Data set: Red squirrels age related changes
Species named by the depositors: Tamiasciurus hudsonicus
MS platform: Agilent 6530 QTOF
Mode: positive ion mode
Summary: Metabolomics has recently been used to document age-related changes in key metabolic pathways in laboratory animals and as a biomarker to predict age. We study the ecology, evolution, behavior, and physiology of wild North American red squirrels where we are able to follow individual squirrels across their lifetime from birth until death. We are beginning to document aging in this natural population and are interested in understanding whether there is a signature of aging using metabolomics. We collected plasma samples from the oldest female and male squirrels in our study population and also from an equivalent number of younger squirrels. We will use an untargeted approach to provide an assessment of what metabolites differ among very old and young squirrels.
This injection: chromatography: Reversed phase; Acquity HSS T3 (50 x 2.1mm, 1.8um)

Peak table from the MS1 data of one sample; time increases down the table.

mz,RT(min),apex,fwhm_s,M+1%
447.257,12.66,1.7e4,6,63
443.005,12.66,1.3e4,6,27
442.755,12.66,1.2e4,6,59
521.764,12.66,4.2e3,5,70
263.091,12.68,3.0e3,3,-
648.697,12.69,5.1e3,6,120
551.618,12.70,7.5e3,5,94
486.774,12.70,6.4e3,6,54
487.023,12.71,6.2e3,6,32
743.379,12.74,3.1e3,8,25
505.790,12.76,7.0e3,5,71
506.040,12.77,7.0e3,5,34
681.850,12.79,6.5e3,4,96
682.100,12.80,8.4e3,5,48
543.285,12.81,1.4e4,6,36
543.036,12.82,1.1e4,6,98
331.118,12.83,4.5e3,5,19
730.354,12.84,5.5e3,5,125
552.008,12.84,5.2e3,5,73
331.115,12.84,5.0e3,4,17
556.253,12.84,3.5e3,7,53
556.003,12.84,3.3e3,6,81
552.258,12.85,5.0e3,5,-
482.735,12.87,1.8e4,5,52
399.228,12.87,5.0e3,5,27
964.463,12.87,3.9e3,5,59
493.726,12.87,3.6e3,5,70
501.708,12.87,3.1e3,5,66
886.428,12.89,4.0e3,5,85
717.380,12.95,6.8e3,6,61
574.107,12.95,6.6e3,6,-
573.905,12.95,4.4e3,5,22
819.162,12.95,3.8e3,6,72
574.306,12.96,6.2e3,6,-
655.730,12.96,4.6e3,5,-
655.531,12.96,4.4e3,6,-
717.131,12.96,4.4e3,5,124
574.507,12.96,4.0e3,5,-
819.413,12.96,3.9e3,6,-
655.928,12.96,3.4e3,5,-
